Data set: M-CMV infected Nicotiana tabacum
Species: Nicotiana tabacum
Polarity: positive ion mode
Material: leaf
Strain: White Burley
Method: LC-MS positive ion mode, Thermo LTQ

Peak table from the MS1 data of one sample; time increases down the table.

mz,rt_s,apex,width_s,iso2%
303.5,18,1.5e4,11,-
294.9,24,1.5e4,6,-
361.9,31,2.9e4,3,-
475.2,31,2.7e4,2,-
392.2,31,1.5e4,5,-
785.8,31,1.5e4,3,-
503.0,32,3.2e4,6,-
415.0,32,3.2e4,2,-
276.4,32,2.7e4,2,-
561.6,32,2.5e4,6,-
488.3,32,2.4e4,4,-
481.5,32,2.3e4,3,-
431.9,32,2.2e4,3,-
491.3,32,2.1e4,3,-
382.9,32,2.0e4,9,-
498.7,32,2.0e4,4,-
381.6,32,1.8e4,3,-
598.8,32,1.7e4,2,-
393.0,32,1.7e4,3,-
256.1,32,1.6e4,3,-
508.6,32,1.6e4,5,-
692.6,32,1.4e4,4,-
678.2,32,1.4e4,5,-
416.1,32,4.1e4,2,-
528.8,32,3.9e4,4,-
363.5,32,3.4e4,4,-
417.0,32,3.3e4,2,-
444.2,32,3.2e4,3,-
251.8,32,3.2e4,2,-
900.4,32,3.1e4,5,-
203.2,32,3.0e4,3,-
610.8,32,3.0e4,5,-
512.0,32,2.9e4,3,-
483.3,32,2.6e4,3,-
232.2,32,2.6e4,3,-
376.5,32,2.4e4,3,-
546.6,32,2.3e4,5,-
467.8,32,2.2e4,6,-
561.1,32,2.2e4,6,-
523.5,32,2.1e4,2,-
377.9,32,2.1e4,6,-
433.8,32,2.1e4,1,-
734.2,32,2.1e4,4,-
408.7,32,2.0e4,3,-
265.8,32,2.0e4,4,-
753.6,32,2.0e4,3,-
404.1,32,1.9e4,4,-
305.7,32,1.9e4,3,-
500.4,32,1.8e4,3,-
495.2,32,1.7e4,5,-
808.7,32,1.7e4,2,-
477.7,32,1.6e4,4,-
351.7,32,1.6e4,4,-
428.2,32,1.6e4,10,-
568.3,32,1.6e4,2,-
306.9,32,1.5e4,6,-
405.1,32,1.4e4,4,-
355.9,32,1.4e4,2,-
791.1,32,1.3e4,3,-
177.9,33,5.7e4,5,-
198.8,33,5.4e4,5,-
556.5,33,4.6e4,3,-
460.1,33,4.6e4,5,-
443.1,33,4.3e4,5,-
510.0,33,3.8e4,3,-
538.2,33,3.8e4,5,-
482.3,33,3.7e4,5,-
403.0,33,3.5e4,3,-
408.6,33,3.5e4,5,-
426.5,33,3.4e4,3,-
477.0,33,3.4e4,2,-
602.3,33,3.1e4,3,-
627.0,33,3.1e4,3,-
350.4,33,3.1e4,5,-
401.8,33,2.9e4,6,-
658.9,33,2.9e4,6,-
671.1,33,2.9e4,1,-
639.9,33,2.8e4,3,-
431.1,33,2.8e4,3,-
560.5,33,2.8e4,3,-
593.0,33,2.7e4,2,-
420.3,33,2.6e4,3,-
647.0,33,2.6e4,2,-
378.5,33,2.6e4,2,-
424.5,33,2.5e4,4,-
277.6,33,2.5e4,4,-
619.8,33,2.4e4,7,-
702.9,33,2.4e4,3,-
632.5,33,2.3e4,3,-
605.2,33,2.3e4,5,-
842.4,33,2.3e4,3,-
652.1,33,2.3e4,2,-
501.7,33,2.2e4,3,-
231.0,33,2.1e4,4,-
736.1,33,2.1e4,6,-
396.5,33,2.0e4,5,-
394.6,33,2.0e4,5,-
430.1,33,2.0e4,4,-
553.8,33,2.0e4,7,-
645.9,33,1.9e4,6,-
755.7,33,1.8e4,3,-
817.3,33,1.7e4,3,-
526.6,33,1.7e4,3,-
761.3,33,1.7e4,3,-
989.2,33,1.7e4,2,-
524.3,33,1.6e4,3,-
956.4,33,1.6e4,3,-
564.1,33,1.6e4,3,-
282.8,33,1.4e4,3,-
819.1,33,1.4e4,3,-
362.6,33,7.6e4,2,-
247.9,33,5.7e4,4,-
347.4,33,4.5e4,3,-
487.7,33,4.4e4,3,-
575.3,33,4.0e4,3,-
704.7,33,3.9e4,2,-
515.0,33,3.3e4,5,-
466.9,33,3.1e4,3,-
688.2,33,3.1e4,4,-
494.1,33,2.9e4,3,-
161.1,33,2.6e4,6,-
771.9,33,2.5e4,4,-
860.6,33,2.5e4,3,-
979.3,33,2.4e4,3,-
654.5,33,2.3e4,5,-
722.9,33,2.3e4,8,-
728.8,33,2.3e4,3,-
739.7,33,2.3e4,5,-
226.6,33,2.2e4,3,-
823.0,33,2.2e4,3,-
566.5,33,2.1e4,3,-
446.7,33,2.1e4,3,-
862.9,33,2.0e4,3,-
258.7,33,2.0e4,4,-
703.5,33,1.9e4,3,-
956.9,33,1.9e4,4,-
547.6,33,1.9e4,3,-
594.0,33,1.8e4,3,-
655.1,33,1.8e4,4,-
479.5,33,1.8e4,5,-
487.0,33,1.6e4,3,-
579.1,33,1.6e4,5,-
674.1,33,1.6e4,3,-
848.6,33,1.6e4,8,-
330.8,33,1.6e4,5,-
395.3,33,1.6e4,3,-
676.3,33,1.4e4,3,-
780.2,33,1.4e4,5,-
416.5,33,5.1e4,3,-
446.0,33,4.1e4,4,-
540.5,33,3.8e4,3,-
644.2,33,3.4e4,2,-
516.1,33,3.2e4,4,-
413.0,33,2.9e4,5,-
423.6,33,2.9e4,2,-
432.4,33,2.8e4,3,-
366.3,33,2.7e4,3,-
254.0,33,2.6e4,3,-
645.3,33,2.4e4,2,-
380.6,33,2.4e4,5,-
514.1,33,2.3e4,5,-
657.8,33,2.2e4,5,-
600.6,33,2.1e4,3,-
536.1,33,2.1e4,6,-
568.8,33,2.1e4,8,-
562.2,33,2.0e4,5,-
813.5,33,2.0e4,2,-
639.1,33,1.8e4,7,-
407.3,33,1.7e4,4,-
755.0,33,1.5e4,4,-
633.8,33,1.5e4,4,-
402.5,33,1.5e4,6,-
810.0,33,1.4e4,4,-
192.9,34,7.3e4,4,-
176.9,34,6.2e4,5,-
264.7,34,6.1e4,5,-
134.1,34,5.4e4,4,-
616.6,34,4.6e4,4,-
517.0,34,4.6e4,2,-
572.9,34,4.1e4,6,-
558.2,34,4.0e4,3,-
697.2,34,3.8e4,3,-
717.3,34,3.7e4,3,-
454.5,34,3.5e4,2,-
418.5,34,3.4e4,3,-
744.8,34,3.3e4,2,-
687.2,34,3.3e4,4,-
573.9,34,3.3e4,4,-
690.7,34,3.2e4,3,-
775.2,34,3.2e4,2,-
750.4,34,3.2e4,3,-
525.6,34,3.1e4,4,-
360.0,34,3.1e4,5,-
530.2,34,3.0e4,5,-
439.3,34,3.0e4,3,-
498.3,34,2.9e4,6,-
553.1,34,2.8e4,4,-
749.0,34,2.8e4,4,-
896.0,34,2.8e4,5,-
795.0,34,2.7e4,3,-
662.1,34,2.6e4,3,-
788.8,34,2.5e4,3,-
541.2,34,2.5e4,6,-
476.0,34,2.5e4,4,-
400.1,34,2.5e4,3,-
577.1,34,2.4e4,3,-
832.5,34,2.3e4,8,-
707.9,34,2.3e4,2,-
628.9,34,2.3e4,5,-
836.3,34,2.3e4,4,-
719.8,34,2.2e4,2,-
495.5,34,2.2e4,4,-
533.6,34,2.1e4,3,-
893.6,34,2.1e4,3,-
659.8,34,2.1e4,5,-
545.2,34,2.1e4,3,-
866.1,34,2.0e4,5,-
900.9,34,2.0e4,4,-
917.8,34,2.0e4,5,-
527.3,34,1.9e4,4,-
609.7,34,1.9e4,5,-
767.5,34,1.8e4,6,-
436.9,34,1.8e4,6,-
434.4,34,1.8e4,4,-
887.3,34,1.7e4,7,-
758.1,34,1.6e4,3,-
160.1,34,4.8e4,5,-
304.8,34,4.7e4,4,-
263.8,34,4.2e4,4,-
260.8,34,3.8e4,3,-
222.9,34,3.7e4,5,-
380.0,34,3.1e4,5,-
544.3,34,3.1e4,5,-
761.7,34,3.0e4,4,-
474.0,34,2.8e4,5,-
590.1,34,2.8e4,5,-
283.2,34,2.6e4,2,-
929.9,34,2.6e4,1,-
410.9,34,2.5e4,4,-
705.8,34,2.2e4,2,-
753.0,34,2.2e4,5,-
401.0,34,2.2e4,7,-
706.7,34,2.1e4,7,-
727.8,34,1.9e4,7,-
801.1,34,1.9e4,3,-
505.2,34,1.9e4,5,-
268.0,34,1.7e4,5,-
413.6,34,1.6e4,6,-
805.0,34,1.5e4,2,-
548.3,34,1.5e4,5,-
221.9,35,7.2e4,5,-
212.2,35,6.3e4,4,-
183.0,35,5.9e4,5,-
459.7,35,5.8e4,3,-
364.3,35,5.8e4,3,-
689.1,35,5.5e4,1,-
212.9,35,5.2e4,3,-
445.0,35,5.0e4,4,-
346.3,35,3.9e4,3,-
502.5,35,3.8e4,2,-
513.0,35,3.8e4,4,-
531.1,35,3.7e4,5,-
539.3,35,3.7e4,5,-
681.6,35,3.4e4,3,-
701.8,35,3.0e4,2,-
606.8,35,2.9e4,6,-
675.5,35,2.7e4,7,-
267.1,35,2.5e4,2,-
390.2,35,2.4e4,8,-
489.5,35,2.4e4,5,-
567.4,35,2.4e4,5,-
866.6,35,2.3e4,4,-
699.2,35,2.2e4,6,-
268.9,35,2.1e4,2,-
504.3,35,2.0e4,4,-
697.8,35,1.9e4,8,-
576.3,35,1.9e4,5,-
722.2,35,1.8e4,5,-
614.3,35,1.6e4,7,-
581.7,35,1.6e4,9,-
726.6,35,1.6e4,6,-
240.0,35,1.6e4,4,-
580.1,35,1.6e4,4,-
492.5,35,1.6e4,3,-
240.9,35,1.6e4,6,-
281.8,35,1.4e4,5,-
162.0,35,1.4e4,3,-
559.2,35,3.9e4,5,-
557.1,35,3.5e4,2,-
276.7,35,3.2e4,6,-
206.0,35,2.9e4,6,-
569.7,35,2.6e4,6,-
438.0,35,2.4e4,2,-
517.9,35,2.4e4,5,-
610.4,35,2.4e4,4,-
683.2,35,2.4e4,6,-
302.8,35,2.3e4,6,-
429.4,35,2.3e4,3,-
635.7,35,2.2e4,4,-
441.0,35,2.1e4,5,-
785.4,35,2.0e4,2,-
691.1,35,2.0e4,3,-
899.9,35,1.9e4,6,-
469.1,35,1.8e4,4,-
316.1,35,1.4e4,3,-
332.7,35,1.4e4,5,-
638.0,35,1.4e4,3,-
693.1,36,2.4e4,3,-
425.1,36,2.3e4,3,-
673.6,36,2.2e4,4,-
646.7,36,2.0e4,4,-
554.9,36,1.8e4,5,-
984.5,36,1.5e4,7,-
457.8,36,1.5e4,3,-
949.0,36,1.4e4,6,-
86.9,36,1.9e4,6,-
300.6,36,6.2e4,2,-
317.2,36,4.9e4,4,-
581.0,36,3.8e4,3,-
435.0,36,2.4e4,5,-
818.8,36,1.9e4,2,-
455.1,36,1.6e4,3,-
981.6,36,1.5e4,5,-
186.9,37,7.6e4,3,-
298.7,37,6.8e4,2,-
518.9,37,6.0e4,2,-
252.9,37,5.0e4,7,-
323.0,37,5.0e4,2,-
406.9,37,4.9e4,2,-
550.7,37,4.8e4,2,-
238.9,37,3.8e4,4,-
520.8,37,3.6e4,2,-
453.0,37,3.4e4,3,-
648.7,37,3.3e4,2,-
664.9,37,3.3e4,2,-
588.3,37,3.3e4,3,-
537.1,37,2.9e4,3,-
718.8,37,2.8e4,3,-
604.8,37,2.8e4,3,-
552.7,37,2.7e4,7,-
351.0,37,2.7e4,3,-
339.0,37,2.6e4,1,-
920.0,37,2.2e4,5,-
666.8,37,2.2e4,3,-
652.7,37,2.1e4,4,-
490.2,37,2.1e4,9,-
736.9,37,2.1e4,4,-
734.9,37,1.9e4,8,-
750.7,37,1.9e4,4,-
661.3,37,1.7e4,3,-
214.9,37,1.7e4,3,-
558.9,37,1.6e4,4,-
978.6,37,1.6e4,4,-
932.6,37,1.5e4,4,-
958.5,37,1.5e4,3,-
993.4,37,1.4e4,3,-
913.8,37,1.4e4,4,-
488.8,37,7.9e4,2,-
504.8,37,7.5e4,2,-
420.9,37,6.5e4,2,-
588.9,37,4.9e4,3,-
574.9,37,4.4e4,1,-
656.7,37,3.9e4,2,-
490.9,37,3.8e4,2,-
672.7,37,3.6e4,2,-
826.4,37,2.7e4,3,-
423.0,37,2.6e4,3,-
473.0,37,2.5e4,7,-
590.8,37,2.4e4,3,-
756.7,37,2.4e4,2,-
886.7,37,2.2e4,3,-
506.8,37,2.1e4,3,-
724.8,37,1.8e4,3,-
824.2,37,1.8e4,4,-
656.0,37,1.7e4,4,-
825.1,37,1.6e4,4,-
771.7,37,1.6e4,2,-
671.9,37,1.5e4,4,-
794.5,38,6.7e4,2,-
740.5,38,4.7e4,2,-
632.7,38,4.6e4,2,-
716.6,38,4.4e4,2,-
878.5,38,4.3e4,2,-
297.0,38,3.7e4,2,-
626.0,38,3.7e4,3,-
762.5,38,3.2e4,3,-
800.4,38,3.2e4,4,-
742.8,38,2.7e4,5,-
824.7,38,2.6e4,3,-
746.6,38,2.5e4,4,-
802.7,38,2.5e4,6,-
108.9,38,2.4e4,3,-
846.7,38,2.4e4,3,-
696.1,38,2.3e4,5,-
840.4,38,2.3e4,7,-
429.0,38,2.2e4,3,-
863.8,38,2.1e4,2,-
668.3,38,2.1e4,7,-
444.7,38,2.1e4,2,-
969.9,38,1.6e4,3,-
